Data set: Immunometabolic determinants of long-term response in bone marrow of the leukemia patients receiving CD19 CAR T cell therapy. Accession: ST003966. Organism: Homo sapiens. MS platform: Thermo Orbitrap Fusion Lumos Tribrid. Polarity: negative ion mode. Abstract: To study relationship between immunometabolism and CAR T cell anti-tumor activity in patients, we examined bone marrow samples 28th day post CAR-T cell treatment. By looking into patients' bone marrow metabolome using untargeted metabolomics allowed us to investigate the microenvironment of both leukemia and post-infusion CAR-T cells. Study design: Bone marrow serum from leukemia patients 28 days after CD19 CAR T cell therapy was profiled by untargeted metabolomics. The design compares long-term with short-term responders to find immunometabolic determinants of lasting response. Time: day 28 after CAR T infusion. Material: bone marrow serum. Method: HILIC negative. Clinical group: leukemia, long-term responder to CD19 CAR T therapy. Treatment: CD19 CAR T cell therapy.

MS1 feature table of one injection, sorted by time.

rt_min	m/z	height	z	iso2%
2.13	266.551	7.6e4	-	-
2.13	134.047	6.6e4	-	-
2.13	132.868	6.5e4	-	-
2.14	265.108	1.8e5	-	-
2.14	257.984	8.3e4	-	-
2.14	143.061	7.1e4	-	-
2.14	396.113	6.8e4	-	-
2.14	131.038	6.6e4	-	-
2.16	274.525	7.9e4	-	-
2.16	288.019	7.9e4	-	-
2.17	253.069	1.3e5	-	-
2.17	123.902	1.2e5	-	-
2.17	356.172	7.7e4	-	-
2.17	471.113	6.7e4	-	-
2.17	611.377	6.7e4	-	-
2.17	634.374	6.5e4	-	-
2.20	263.950	2.2e5	-	-
2.20	316.130	1.3e5	-	-
2.20	135.971	9.9e4	-	-
2.20	265.947	8.6e4	-	-
2.20	113.994	7.3e4	-	-
2.20	119.976	9.9e5	-	-
2.20	194.906	2.9e5	-	-
2.20	178.297	2.2e5	-	-
2.20	407.281	2.0e5	-	-
2.20	431.211	1.6e5	-	-
2.20	157.901	7.2e4	-	-
2.21	212.911	1.5e5	-	-
2.21	226.978	7.1e4	-	-
2.22	405.265	5.3e5	1	-
2.22	474.965	1.0e5	-	-
2.22	343.249	7.1e4	-	-
2.22	527.396	6.9e4	-	-
2.23	283.999	3.3e5	-	-
2.23	159.943	2.4e5	-	-
2.23	583.382	2.2e5	-	-
2.23	298.120	2.0e5	-	-
2.23	307.899	1.0e5	-	-
2.23	465.286	7.4e4	-	-
2.23	476.184	7.0e4	-	-
2.23	183.012	6.6e4	-	-
2.24	156.945	6.9e5	-	-
2.24	275.107	4.0e5	1	-
2.24	421.161	3.4e5	-	-
2.24	315.146	2.7e5	-	-
2.24	116.010	2.5e5	-	-
2.24	610.374	2.2e5	-	-
2.24	404.634	1.5e5	-	-
2.24	158.947	1.3e5	-	-
2.24	147.947	1.2e5	-	-
2.24	309.897	1.1e5	-	-
2.24	450.134	9.9e4	-	-
2.24	185.962	9.6e4	-	-
2.24	234.976	6.9e4	-	-
2.25	158.943	1.9e5	-	-
2.25	72.993	1.5e5	-	-
2.25	483.729	1.5e5	2	-
2.26	361.140	3.1e5	-	-
2.26	484.736	1.3e5	-	-
2.26	293.077	1.2e5	-	-
2.27	286.000	1.1e6	-	-
2.27	146.025	4.5e5	-	-
2.27	288.009	2.3e5	-	-
2.27	299.075	7.5e4	-	-
2.27	254.221	6.6e4	-	-
2.28	136.892	6.1e5	-	-
2.28	289.992	4.6e5	-	-
2.28	103.004	2.9e5	-	-
2.28	178.296	2.8e5	-	-
2.28	214.965	2.4e5	-	-
2.28	135.895	2.2e5	-	-
2.28	118.992	1.5e5	-	-
2.28	295.182	1.4e5	-	-
2.28	215.002	1.2e5	-	-
2.28	351.145	6.9e4	-	-
2.28	128.035	6.6e4	-	-
2.29	265.063	7.0e5	-	-
2.29	316.147	6.7e5	1	-
2.29	481.314	3.0e5	-	-
2.29	243.160	2.9e5	-	-
2.29	114.949	2.5e5	-	-
2.29	504.310	2.4e5	-	-
2.29	227.973	2.3e5	-	-
2.29	365.268	1.9e5	-	-
2.29	337.236	1.4e5	-	-
2.29	383.190	1.3e5	-	-
2.29	132.900	1.2e5	-	-
2.29	271.191	9.3e4	-	-
2.29	209.155	8.8e4	-	-
2.29	365.234	8.6e4	-	-
2.29	507.273	8.5e4	-	-
2.30	155.002	9.3e5	-	-
2.30	263.940	3.9e5	-	-
2.30	160.937	3.8e5	-	-
2.30	277.183	3.1e5	-	-
2.30	401.088	2.0e5	-	-
2.30	98.025	1.7e5	-	-
2.30	187.098	1.4e5	-	-
2.30	166.015	1.4e5	-	-
2.30	291.160	1.3e5	-	-
2.30	290.176	1.2e5	-	-
2.30	331.192	1.2e5	-	-
2.30	221.031	1.1e5	-	-
2.30	187.051	1.1e5	-	-
2.30	329.234	1.0e5	-	-
2.30	452.279	1.0e5	-	-
2.30	245.140	9.9e4	-	-
2.30	311.223	9.0e4	-	-
2.30	184.052	8.4e4	-	-
2.30	130.066	7.6e4	-	-
2.31	145.087	3.9e5	-	-
2.31	256.961	3.0e5	-	-
2.31	227.129	2.2e5	-	-
2.31	190.051	2.1e5	-	-
2.31	269.176	1.9e5	-	-
2.31	121.044	1.8e5	-	-
2.31	299.259	1.6e5	-	-
2.31	312.255	1.4e5	-	-
2.31	96.942	1.4e5	-	-
2.31	355.158	1.3e5	-	-
2.31	185.082	1.2e5	-	-
2.31	76.970	1.2e5	-	-
2.31	159.066	1.2e5	-	-
2.31	223.054	1.1e5	-	-
2.31	311.185	1.0e5	-	-
2.31	351.219	1.0e5	-	-
2.31	94.995	1.0e5	-	-
2.31	285.979	9.9e4	-	-
2.31	245.103	9.2e4	-	-
2.31	226.145	9.1e4	-	-
2.31	355.249	8.4e4	-	-
2.31	195.139	8.1e4	-	-
2.31	295.228	8.1e4	-	-
2.31	270.216	6.7e4	-	-
2.32	99.926	9.3e5	-	-
2.32	283.080	6.1e5	-	-
2.32	220.147	4.9e5	-	-
2.32	149.024	3.4e5	-	-
2.32	291.200	2.7e5	-	-
2.32	478.294	2.3e5	1	-
2.32	230.062	2.2e5	-	-
2.32	213.150	2.2e5	-	-
2.32	154.037	2.0e5	-	-
2.32	247.073	1.8e5	-	-
2.32	214.145	1.6e5	-	-
2.32	167.035	1.6e5	-	-
2.32	171.077	1.6e5	-	-
2.32	186.114	1.3e5	-	-
2.32	313.175	1.3e5	-	-
2.32	472.731	1.2e5	-	-
2.32	603.350	1.1e5	-	-
2.32	327.191	1.0e5	-	-
2.32	327.218	1.0e5	-	-
2.32	297.059	9.1e4	-	-
2.32	323.169	8.8e4	-	-
2.32	636.351	8.4e4	-	-
2.32	243.124	8.3e4	-	-
2.32	270.252	8.2e4	-	-
2.32	257.140	8.1e4	-	-
2.32	203.973	8.0e4	-	-
2.32	349.202	7.7e4	-	-
2.32	170.082	7.0e4	-	-
2.32	146.908	6.9e4	-	-
2.33	148.040	1.2e6	-	-
2.33	179.038	4.6e5	-	-
2.33	217.042	4.4e5	1	-
2.33	224.078	2.5e5	-	-
2.33	222.158	2.4e5	-	-
2.33	310.174	1.8e5	-	-
2.33	226.062	1.6e5	-	-
2.33	299.149	1.5e5	-	-
2.33	232.979	1.4e5	-	-
2.33	214.058	1.2e5	-	-
2.33	509.289	1.2e5	-	-
2.33	136.991	1.2e5	-	-
2.33	127.040	1.0e5	-	-
2.33	257.239	1.0e5	-	-
2.33	136.040	8.6e4	-	-
2.33	139.015	8.2e4	-	-
2.33	310.239	7.8e4	-	-
2.33	363.254	7.8e4	-	-
2.33	317.114	7.7e4	-	-
2.33	145.041	7.6e4	-	-
2.33	325.312	6.9e4	-	-
2.34	232.925	6.8e5	-	-
2.34	224.068	6.2e5	-	-
2.34	157.087	5.2e5	-	-
2.34	243.992	2.4e5	-	-
2.34	71.050	2.3e5	-	-
2.34	96.960	2.1e5	-	-
2.34	199.007	1.6e5	-	-
2.34	217.081	1.5e5	-	-
2.34	224.082	1.5e5	-	-
2.34	255.114	1.4e5	-	-
2.34	171.066	1.3e5	-	-
2.34	277.144	1.2e5	-	-
2.34	213.113	1.2e5	-	-
2.34	142.020	1.2e5	-	-
2.34	164.080	1.2e5	-	-
2.34	227.165	1.2e5	-	-
2.34	233.924	1.1e5	-	-
2.34	298.247	1.1e5	-	-
2.34	292.892	1.1e5	-	-
2.34	279.160	1.0e5	-	-
2.34	343.213	1.0e5	-	-
2.34	174.955	9.9e4	-	-
2.34	178.815	9.4e4	-	-
2.34	187.134	8.8e4	-	-
2.34	193.160	8.5e4	-	-
2.34	230.148	8.5e4	-	-
2.34	274.083	8.0e4	-	-
2.34	189.067	7.1e4	-	-
2.34	165.042	7.0e4	-	-
2.35	146.046	2.0e5	-	-
2.35	112.999	1.6e5	-	-
2.35	164.035	1.3e5	-	-
2.35	157.037	1.2e5	-	-
2.35	299.186	1.2e5	-	-
2.35	280.116	1.0e5	-	-
2.35	222.114	9.7e4	-	-
2.35	98.949	9.4e4	-	-
2.35	225.150	8.5e4	-	-
2.35	256.192	8.0e4	-	-
2.36	190.965	9.3e5	-	-
2.36	80.965	4.6e5	-	-
2.36	100.934	2.0e5	-	-
2.36	199.098	1.4e5	-	-
2.36	191.073	1.2e5	-	-
2.36	379.251	1.2e5	-	-
2.36	353.234	1.0e5	-	-
2.36	528.310	1.0e5	-	-
2.36	97.066	9.0e4	-	-
2.36	175.051	8.5e4	-	-
2.36	270.208	7.3e4	-	-
2.36	192.116	7.1e4	-	-
2.37	163.076	9.4e5	-	-
2.37	500.279	3.4e5	1	-
2.37	602.347	2.7e5	-	-
2.37	248.080	2.6e5	-	-
2.37	552.332	1.5e5	-	-
2.37	461.312	1.4e5	-	-
2.37	182.032	1.4e5	-	-
2.37	251.096	1.3e5	-	-
2.37	247.999	1.2e5	-	-
2.37	257.947	9.3e4	-	-
2.37	178.984	8.8e4	-	-
2.37	283.272	8.8e4	-	-
2.37	199.978	8.8e4	-	-
2.37	471.224	8.7e4	-	-
2.37	365.234	7.8e4	-	-
2.37	314.928	7.7e4	-	-
2.37	215.165	7.2e4	-	-
2.37	353.199	7.1e4	-	-
2.37	122.025	6.8e4	-	-
2.37	113.994	6.7e4	-	-
2.38	172.088	1.2e6	1	-
2.38	216.078	1.1e6	-	-
2.38	578.347	7.7e5	1	-
2.38	253.145	7.0e5	1	-
2.38	582.378	6.6e5	-	-
2.38	196.994	5.8e5	-	-
2.38	229.144	5.0e5	-	-
2.38	140.986	4.9e5	-	-
2.38	228.160	3.8e5	-	-
2.38	269.249	3.1e5	-	-
2.38	271.228	2.0e5	-	-
2.38	87.045	1.8e5	-	-
2.38	476.279	1.8e5	-	-
2.38	524.279	1.7e5	-	-
2.38	269.082	1.6e5	-	-
2.38	173.957	1.6e5	-	-
2.38	294.619	1.5e5	-	-
2.38	215.129	1.5e5	-	-
2.38	111.031	1.4e5	-	-
2.38	255.197	1.4e5	-	-
2.38	173.962	1.3e5	-	-
2.38	287.003	1.2e5	-	-
2.38	241.181	1.1e5	-	-
2.38	138.971	1.0e5	-	-
2.38	267.160	1.0e5	-	-
2.38	271.191	9.4e4	-	-
2.38	299.075	9.1e4	-	-
2.38	117.092	7.7e4	-	-
2.38	241.108	7.3e4	-	-
2.38	142.944	7.2e4	-	-
2.38	152.035	6.8e4	-	-
2.39	232.059	1.2e6	2	-
2.39	480.310	1.2e6	-	-
2.39	154.948	1.1e6	-	-
2.39	309.171	9.5e5	-	-
2.39	580.363	5.9e5	1	-
2.39	471.729	5.9e5	2	-
2.39	162.020	3.5e5	-	-
2.39	351.164	3.0e5	1	-
2.39	243.180	2.2e5	-	-
2.39	244.138	1.6e5	-	-
2.39	485.744	1.3e5	-	-
2.39	249.186	1.3e5	-	-
2.39	375.179	9.5e4	-	-
2.39	351.291	8.4e4	-	-
2.39	207.012	6.9e4	-	-
2.40	94.981	7.6e5	-	-
2.40	300.135	5.7e5	1	-
2.40	506.325	2.2e5	-	-
2.40	366.102	1.8e5	-	-
2.40	265.565	1.7e5	-	-
2.40	226.068	1.6e5	-	-
2.40	215.092	1.4e5	-	-
2.40	80.922	1.4e5	-	-
2.40	157.051	1.1e5	-	-
2.40	604.362	9.6e4	-	-
2.40	183.012	9.3e4	-	-
2.40	211.098	9.1e4	-	-
2.40	293.195	8.5e4	-	-
2.40	120.017	7.9e4	-	-
2.40	178.044	7.0e4	-	-
2.41	86.025	2.1e5	-	-
2.41	469.227	1.9e5	-	-
2.41	254.961	1.4e5	-	-
2.41	100.926	1.3e5	-	-
2.41	353.216	1.1e5	-	-
2.41	191.965	1.0e5	-	-
2.41	346.000	9.0e4	-	-
2.42	219.028	1.7e5	-	-
2.42	212.002	6.7e4	-	-
2.42	117.019	4.2e5	-	-
2.42	237.062	3.3e5	-	-
2.42	225.113	2.9e5	-	-
2.42	178.051	1.5e5	-	-
2.42	319.231	1.1e5	-	-
2.42	163.061	7.5e4	-	-
2.42	192.116	6.8e4	-	-
2.42	397.169	6.6e4	-	-
2.43	112.015	5.0e5	-	-
2.43	279.614	3.1e5	-	-
2.43	201.113	2.7e5	-	-
2.43	221.067	1.3e5	-	-
2.43	335.223	1.3e5	-	-
2.43	116.035	9.1e4	-	-
2.43	323.187	8.5e4	-	-
2.44	165.019	3.7e5	-	-
2.44	139.015	7.8e4	-	-
2.44	132.075	6.9e4	-	-
2.45	163.040	2.2e5	-	-
2.45	151.061	1.5e5	-	-
2.46	227.067	6.9e5	1	-
2.46	284.223	1.9e5	-	-
2.46	233.057	1.7e5	-	-
2.46	260.056	1.4e5	-	-
2.46	171.848	1.1e5	-	-
2.46	121.078	1.0e5	-	-
2.47	202.051	5.4e5	-	-
2.47	195.103	3.0e5	1	-
2.47	331.130	2.4e5	-	-
2.47	287.089	1.6e5	-	-
2.47	179.071	1.4e5	-	-
2.48	151.948	6.4e5	-	-
2.48	164.002	1.2e5	-	-
2.48	343.115	7.9e4	-	-
2.48	263.044	7.2e4	-	-
2.48	293.077	6.9e4	-	-
2.49	158.950	4.8e5	1	-
2.49	261.074	1.2e5	-	-
2.49	240.875	9.9e4	-	-
2.50	238.877	1.0e5	-	-
2.51	179.844	9.0e5	1	106
2.51	293.088	4.2e5	1	-
2.51	373.102	3.6e5	-	-
2.51	176.850	3.6e5	-	-
2.51	197.043	3.5e5	-	-
2.51	375.100	3.2e5	-	-
2.51	115.944	2.4e5	-	-
2.51	182.840	1.9e5	-	-
2.51	132.900	1.1e5	-	-
2.51	243.965	1.0e5	-	-
2.51	226.978	7.8e4	-	-
2.51	303.681	6.9e4	-	-
2.51	194.930	6.9e4	-	-
2.52	308.992	3.4e5	-	-
2.52	178.298	1.1e5	-	-
2.52	241.967	1.0e5	-	-
2.52	308.099	7.2e4	-	-
2.52	114.990	7.0e4	-	-
2.53	449.131	3.9e5	1	-
2.53	307.900	3.0e5	-	-
2.53	224.763	3.0e5	-	-
2.53	283.999	2.1e5	-	-
2.53	216.948	1.5e5	-	-
2.53	253.069	1.5e5	-	-
2.53	224.068	1.3e5	-	-
2.53	611.376	7.0e4	-	-
2.53	321.003	6.6e4	-	-
2.54	258.965	1.2e6	1	-
2.54	309.897	3.2e5	1	-
2.54	194.906	2.6e5	-	-
2.54	574.252	2.1e5	1	102
2.54	274.025	1.3e5	-	-
2.54	218.946	1.0e5	-	-
2.54	158.845	7.3e4	-	-
2.55	182.825	2.9e5	-	-
